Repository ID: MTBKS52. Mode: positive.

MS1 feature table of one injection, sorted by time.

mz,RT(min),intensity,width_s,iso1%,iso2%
619.589,16.72,8.8e1,5,-,-
718.697,16.72,6.3e1,5,-,-
716.708,16.72,5.8e1,5,-,-
547.485,16.72,4.4e1,3,-,-
129.992,16.72,2.7e1,2,-,-
136.022,16.72,2.3e1,9,-,-
694.555,16.72,1.9e1,4,-,-
522.497,16.73,7.7e1,6,-,-
560.522,16.73,5.4e1,4,-,-
664.659,16.74,9.3e1,8,-,-
690.684,16.74,7.6e1,11,-,-
673.629,16.74,6.7e1,7,-,-
515.434,16.74,3.0e1,6,-,-
355.276,16.74,2.5e1,5,-,-
700.665,16.74,7.9e1,7,-,-
534.503,16.74,7.2e1,4,-,-
583.613,16.74,6.0e1,4,-,-
493.434,16.74,3.3e1,7,-,-
103.960,16.74,2.4e1,8,-,-
699.640,16.75,7.2e1,8,-,-
457.341,16.75,2.5e1,7,-,-
575.516,16.76,8.0e1,5,-,-
659.615,16.76,7.1e1,6,-,-
723.630,16.76,4.4e1,7,-,-
129.989,16.76,3.4e1,5,-,-
468.434,16.76,3.1e1,7,-,-
752.701,16.76,2.4e1,8,-,-
430.922,16.77,8.9e1,5,-,-
609.613,16.77,8.3e1,3,-,-
512.517,16.77,7.0e1,4,-,-
401.930,16.77,2.6e1,6,-,-
543.441,16.77,2.1e1,5,-,-
633.609,16.78,8.7e1,3,-,-
661.638,16.78,8.1e1,9,-,-
522.505,16.78,7.2e1,2,-,-
546.509,16.78,6.1e1,5,-,-
687.651,16.78,5.7e1,4,-,-
545.477,16.78,4.6e1,7,-,-
740.691,16.78,3.0e1,4,-,-
517.447,16.78,2.1e1,8,-,-
768.784,16.78,1.1e1,4,-,-
574.534,16.79,8.7e1,13,-,-
512.509,16.79,6.3e1,7,-,-
672.635,16.79,8.8e1,6,-,-
714.706,16.79,5.8e1,6,-,-
698.644,16.79,5.1e1,4,-,-
573.485,16.79,4.3e1,3,-,-
746.736,16.79,3.9e1,4,-,-
542.553,16.79,3.8e1,5,-,-
658.627,16.80,9.3e1,5,-,-
619.595,16.80,8.5e1,4,-,-
679.691,16.80,7.0e1,4,-,-
520.477,16.80,5.6e1,4,-,-
533.469,16.80,4.4e1,4,-,-
732.733,16.80,4.4e1,6,-,-
524.520,16.81,9.5e1,9,-,-
657.617,16.81,7.5e1,4,-,-
700.653,16.81,7.0e1,6,-,-
585.480,16.81,3.3e1,4,-,-
562.538,16.82,1.0e2,3,-,-
644.605,16.82,9.2e1,5,-,-
577.552,16.82,7.5e1,4,-,-
539.532,16.82,6.3e1,7,-,-
523.496,16.82,5.1e1,9,-,-
597.489,16.82,2.4e1,3,-,-
649.637,16.83,8.6e1,6,-,-
553.542,16.83,8.2e1,9,-,-
539.522,16.83,6.3e1,6,-,-
549.522,16.83,6.1e1,7,-,-
541.114,16.83,5.7e1,4,46,-
506.468,16.83,4.7e1,10,-,-
630.593,16.84,1.1e2,17,-,-
534.511,16.84,8.7e1,5,-,-
635.628,16.84,8.7e1,16,-,-
605.581,16.84,8.6e1,5,-,-
115.087,16.84,7.6e1,9,-,-
634.880,16.84,4.4e1,8,-,-
484.486,16.84,4.2e1,5,-,-
724.680,16.84,4.0e1,3,-,-
759.678,16.84,2.3e1,6,-,-
584.646,16.84,2.2e1,4,-,-
631.597,16.84,9.4e1,10,-,-
514.541,16.84,3.9e1,6,-,-
471.321,16.84,1.8e1,5,-,-
775.715,16.84,1.5e1,5,-,-
635.618,16.85,9.6e1,8,-,-
588.549,16.85,8.7e1,3,-,-
591.557,16.85,8.7e1,6,-,-
698.674,16.85,5.8e1,4,-,-
508.481,16.85,5.4e1,4,-,-
616.586,16.86,1.1e2,4,-,-
624.634,16.86,1.0e2,7,-,-
526.532,16.86,1.0e2,8,-,-
573.517,16.86,5.3e1,6,-,-
493.460,16.86,2.7e1,6,-,-
407.334,16.86,2.4e1,7,-,-
621.607,16.87,1.1e2,6,-,-
674.658,16.87,9.6e1,4,-,-
628.574,16.87,7.6e1,6,-,-
567.559,16.87,7.1e1,4,-,-
551.533,16.87,7.0e1,4,-,-
760.744,16.87,4.3e1,4,-,-
516.453,16.87,2.6e1,7,-,-
490.450,16.87,1.7e1,6,-,-
672.646,16.88,9.6e1,4,-,-
670.635,16.88,7.9e1,7,-,-
689.654,16.88,7.6e1,5,-,-
625.626,16.88,6.6e1,5,-,-
414.278,16.88,6.1e1,4,-,-
547.492,16.88,5.9e1,8,-,-
518.463,16.88,5.1e1,4,-,-
498.906,16.88,4.8e1,5,-,-
734.766,16.88,4.6e1,5,-,-
664.674,16.89,1.1e2,9,-,-
609.602,16.89,1.0e2,5,-,-
666.643,16.89,8.7e1,3,-,-
581.585,16.89,8.4e1,5,-,-
586.536,16.89,7.4e1,6,-,-
265.971,16.89,7.0e1,3,-,-
537.509,16.89,5.3e1,4,-,-
619.584,16.90,1.0e2,5,-,-
560.511,16.90,7.5e1,4,-,-
685.653,16.90,6.2e1,3,-,-
542.561,16.90,3.8e1,6,-,-
146.989,16.90,3.0e1,3,-,-
644.615,16.90,1.0e2,9,-,-
652.661,16.90,1.0e2,14,-,-
510.496,16.90,7.6e1,11,-,-
685.400,16.90,2.1e1,5,-,-
662.667,16.91,1.1e2,5,-,-
676.663,16.91,9.8e1,6,-,-
659.622,16.91,9.1e1,7,-,-
647.631,16.91,8.8e1,4,-,-
540.549,16.91,8.6e1,4,-,-
615.558,16.91,6.1e1,7,-,-
758.754,16.91,3.2e1,5,-,-
682.723,16.91,3.2e1,3,-,-
421.331,16.91,2.3e1,4,-,-
607.584,16.92,1.0e2,5,-,-
700.659,16.92,8.7e1,6,-,-
715.712,16.92,3.0e1,5,-,-
502.433,16.92,2.5e1,3,-,-
575.522,16.93,7.5e1,7,-,-
645.601,16.93,7.1e1,7,-,-
738.705,16.93,4.4e1,4,-,-
585.506,16.93,4.1e1,6,-,-
719.674,16.93,4.0e1,6,-,-
742.725,16.93,3.8e1,6,-,-
545.486,16.93,3.6e1,9,-,-
673.850,16.93,1.6e1,3,-,-
576.549,16.94,1.1e2,6,-,-
693.676,16.94,4.9e1,3,-,-
506.473,16.94,4.8e1,3,-,-
542.550,16.94,4.1e1,5,-,-
634.890,16.94,4.1e1,5,-,-
517.449,16.94,2.6e1,6,-,-
624.622,16.95,1.1e2,3,-,-
593.564,16.95,9.6e1,5,-,-
633.600,16.95,8.7e1,4,-,-
565.555,16.95,8.4e1,5,-,-
653.559,16.95,3.0e1,5,-,-
491.424,16.95,2.4e1,3,-,-
658.625,16.95,1.1e2,7,-,-
526.525,16.95,8.3e1,3,-,-
643.589,16.95,7.8e1,3,-,-
522.507,16.95,7.4e1,5,-,-
669.602,16.95,5.6e1,7,-,-
136.026,16.95,2.8e1,14,-,-
536.512,16.96,8.1e1,2,-,-
614.559,16.96,8.1e1,5,-,-
611.611,16.96,7.1e1,4,-,-
520.489,16.96,6.0e1,11,-,-
681.680,16.96,5.9e1,5,-,-
687.664,16.96,4.4e1,5,-,-
613.532,16.96,4.3e1,4,-,-
588.555,16.97,9.7e1,3,-,-
677.664,16.97,8.8e1,6,-,-
577.545,16.97,7.8e1,4,-,-
551.536,16.97,5.9e1,3,-,-
528.560,16.97,3.6e1,3,-,-
421.336,16.97,3.3e1,3,-,-
565.546,16.98,7.4e1,3,-,-
553.554,16.98,6.1e1,4,-,-
429.293,16.98,2.3e1,3,-,-
175.151,16.98,2.2e1,3,-,-
519.480,16.99,3.1e1,5,-,-
749.754,16.99,2.5e1,4,-,-
628.580,17.00,8.9e1,6,-,-
407.322,17.00,5.0e1,2,-,-
535.491,17.00,4.4e1,4,-,-
360.330,17.01,1.1e2,3,-,-
414.282,17.01,3.9e1,9,-,-
697.660,17.01,6.8e1,6,-,-
146.987,17.01,3.9e1,4,-,-
734.763,17.02,5.9e1,4,-,-
634.863,17.02,4.6e1,5,-,-
581.571,17.03,9.9e1,7,-,-
567.561,17.03,9.8e1,7,-,-
693.730,17.03,3.5e1,4,-,-
786.753,17.03,2.6e1,3,-,-
450.392,17.03,2.5e1,4,-,-
115.089,17.04,1.0e2,14,-,-
690.690,17.04,1.0e2,9,-,-
584.601,17.04,7.0e1,5,-,-
494.465,17.04,5.0e1,5,-,-
655.556,17.04,4.9e1,5,-,-
514.526,17.04,4.6e1,4,-,-
129.993,17.04,3.8e1,14,-,-
589.543,17.05,8.5e1,7,-,-
680.706,17.05,8.1e1,6,-,-
508.487,17.05,7.5e1,12,-,-
537.525,17.05,7.2e1,4,-,-
730.709,17.05,6.2e1,4,-,-
615.560,17.06,9.8e1,7,-,-
561.508,17.06,6.8e1,7,-,-
750.769,17.06,4.1e1,3,-,-
752.734,17.06,3.3e1,3,-,-
103.957,17.06,2.7e1,8,-,-
560.518,17.06,9.1e1,11,-,-
684.646,17.06,8.0e1,8,-,-
599.512,17.06,7.1e1,10,-,-
762.740,17.06,4.4e1,4,-,-
782.753,17.06,3.5e1,4,-,-
170.103,17.06,2.7e1,5,-,-
577.548,17.07,1.1e2,3,-,-
565.535,17.07,1.0e2,3,-,-
689.652,17.07,9.4e1,7,-,-
534.504,17.07,9.1e1,4,-,-
629.577,17.07,8.9e1,11,-,-
663.652,17.07,8.6e1,7,-,-
641.590,17.07,7.8e1,6,-,-
713.662,17.07,5.2e1,3,-,-
111.020,17.07,1.4e1,4,-,-
631.596,17.08,1.0e2,14,-,-
601.540,17.08,9.0e1,12,-,-
520.491,17.08,8.6e1,4,-,-
587.522,17.08,7.8e1,5,-,-
572.510,17.08,6.6e1,5,-,-
711.673,17.08,5.9e1,7,-,-
313.235,17.08,2.3e1,4,-,-
549.512,17.09,8.6e1,5,-,-
741.694,17.09,3.7e1,3,-,-
537.920,17.09,2.9e1,7,-,-
617.571,17.10,1.1e2,6,-,-
565.549,17.10,1.1e2,3,-,-
625.618,17.10,8.2e1,4,-,-
508.489,17.10,8.0e1,11,-,-
714.701,17.10,6.4e1,4,-,-
708.727,17.10,6.3e1,4,-,-
736.733,17.10,5.9e1,5,-,-
702.879,17.10,5.6e1,5,-,-
479.443,17.10,2.3e1,5,-,-
637.632,17.11,1.1e2,5,-,-
628.573,17.11,1.1e2,11,-,-
714.684,17.11,7.9e1,8,-,-
549.519,17.11,7.7e1,9,-,-
573.510,17.11,6.3e1,5,-,-
719.748,17.11,4.7e1,3,-,-
313.241,17.11,2.8e1,4,-,-
597.593,17.12,9.5e1,4,-,-
522.502,17.12,9.4e1,6,-,-
601.552,17.12,8.9e1,7,-,-
583.590,17.12,8.8e1,10,-,-
634.880,17.12,6.3e1,5,-,-
514.536,17.12,4.4e1,9,-,-
421.332,17.12,1.0e2,5,-,-
704.685,17.12,9.9e1,4,-,-
663.664,17.12,8.6e1,4,-,-
129.990,17.12,4.1e1,16,-,-
727.666,17.12,2.5e1,4,-,-
546.504,17.13,8.1e1,5,-,-
746.744,17.13,6.1e1,4,-,-
809.849,17.13,2.2e1,3,-,-
452.410,17.14,2.9e1,4,-,-
774.695,17.14,2.3e1,4,-,-
747.523,17.15,1.0e2,4,-,-
614.551,17.15,1.0e2,4,-,-
534.499,17.15,9.8e1,16,-,-
510.504,17.15,9.3e1,11,-,-
643.591,17.15,7.8e1,4,-,-
731.488,17.15,6.8e1,7,-,-
535.503,17.15,6.3e1,3,-,-
696.500,17.16,9.3e1,6,-,-
144.984,17.16,8.5e1,7,-,-
569.586,17.16,8.3e1,5,-,-
527.533,17.16,4.3e1,5,-,-
777.542,17.17,6.6e1,5,-,-
498.507,17.17,6.4e1,7,-,-
748.779,17.17,4.0e1,5,-,-
656.615,17.17,1.0e2,6,-,-
716.719,17.17,7.7e1,3,-,-
611.643,17.17,7.0e1,5,-,-
777.524,17.17,5.3e1,6,-,-
503.431,17.17,2.6e1,5,-,-
526.529,17.18,1.1e2,9,-,-
720.712,17.18,8.0e1,6,-,-
559.488,17.18,6.1e1,4,-,-
713.675,17.18,4.6e1,4,-,-
522.501,17.19,1.1e2,9,-,-
563.531,17.19,9.2e1,12,-,-
575.537,17.19,8.6e1,5,-,-
802.808,17.19,5.5e1,6,-,-
518.481,17.19,4.4e1,7,-,-
661.646,17.20,1.1e2,5,-,-
687.656,17.20,8.6e1,5,-,-
634.885,17.20,7.7e1,4,-,-
575.393,17.20,3.3e1,3,-,-
1083.771,17.20,2.9e1,3,-,-
665.664,17.21,1.0e2,8,-,-
615.552,17.21,9.3e1,6,-,-
422.347,17.21,8.7e1,5,-,-
480.456,17.21,5.1e1,6,-,-
565.542,17.22,9.6e1,6,-,-
551.532,17.22,8.9e1,5,-,-
566.886,17.22,8.2e1,6,-,-
539.529,17.22,7.9e1,4,-,-
598.502,17.22,4.3e1,5,-,-
565.550,17.23,1.1e2,4,-,-
589.541,17.23,9.1e1,7,-,-
627.556,17.23,6.2e1,4,-,-
758.742,17.23,4.3e1,4,-,-
541.552,17.23,4.2e1,4,-,-
974.819,17.23,3.1e1,5,-,-
532.480,17.23,8.4e1,6,-,-
786.757,17.23,3.4e1,6,-,-
642.594,17.24,1.0e2,5,-,-
684.630,17.24,9.2e1,5,-,-
693.682,17.24,7.2e1,7,-,-
521.473,17.24,5.4e1,3,-,-
531.377,17.24,5.3e1,3,-,-
686.665,17.25,1.1e2,12,-,-
671.621,17.25,9.6e1,13,-,-
659.611,17.25,9.4e1,4,-,-
714.689,17.25,8.1e1,10,-,-
573.501,17.25,8.0e1,4,-,-
525.508,17.25,7.2e1,4,-,-
470.475,17.25,3.7e1,3,-,-
1006.772,17.25,2.7e1,4,-,-
583.588,17.26,8.6e1,3,-,-
703.664,17.26,7.6e1,3,-,-
712.650,17.26,6.0e1,5,-,-
355.284,17.26,4.7e1,2,-,-
492.455,17.26,4.6e1,8,-,-
438.395,17.26,2.4e1,4,-,-
443.335,17.27,9.7e1,3,-,-
696.659,17.27,8.8e1,7,-,-
615.555,17.27,8.8e1,3,-,-
570.460,17.27,5.3e1,5,-,-
469.926,17.27,4.9e1,6,-,-
628.582,17.28,9.6e1,5,-,-
702.874,17.28,8.6e1,5,-,-
691.684,17.28,7.9e1,4,-,-
838.839,17.28,5.2e1,5,-,-
468.432,17.28,3.1e1,5,-,-
759.750,17.28,2.9e1,3,-,-
565.534,17.28,1.1e2,5,-,-
680.682,17.28,1.0e2,4,-,-
535.508,17.28,7.8e1,5,-,-
468.478,17.28,2.6e1,7,-,-
716.704,17.29,7.9e1,4,-,-
146.984,17.29,4.7e1,5,-,-
393.307,17.29,4.5e1,3,-,-
762.789,17.29,2.9e1,3,-,-
149.940,17.29,2.7e1,4,-,-
670.629,17.30,9.8e1,7,-,-
634.885,17.30,7.4e1,6,-,-
523.513,17.30,6.0e1,2,-,-
406.328,17.30,5.2e1,4,-,-
643.595,17.31,1.0e2,14,-,-
144.987,17.31,9.3e1,5,-,-
443.329,17.31,8.7e1,4,-,-
494.467,17.31,6.2e1,6,-,-
555.571,17.31,4.8e1,4,-,-
583.468,17.31,2.6e1,5,-,-
704.690,17.32,1.1e2,6,-,-
677.664,17.32,9.2e1,4,-,-
629.576,17.32,9.2e1,14,-,-
525.525,17.32,6.3e1,5,-,-
731.693,17.32,5.4e1,4,-,-
585.500,17.33,4.5e1,4,-,-
673.904,17.33,3.6e1,5,-,-
601.539,17.34,8.4e1,3,-,-
682.638,17.34,7.9e1,5,-,-
498.504,17.34,7.1e1,10,-,-
683.631,17.34,6.9e1,7,-,-
694.711,17.34,6.9e1,4,-,-
506.466,17.34,6.5e1,9,-,-
717.693,17.34,5.0e1,3,-,-
741.646,17.34,2.6e1,6,-,-
136.029,17.34,2.5e1,4,-,-
429.317,17.34,2.3e1,5,-,-
645.601,17.34,1.1e2,5,-,-
665.654,17.34,1.0e2,6,-,-
551.533,17.34,9.0e1,6,-,-
770.850,17.34,8.2e1,5,-,-
730.711,17.34,7.5e1,6,-,-
338.351,17.34,6.1e1,6,-,-
519.464,17.34,5.1e1,4,-,-
500.506,17.34,4.1e1,4,-,-
764.743,17.34,3.4e1,5,-,-
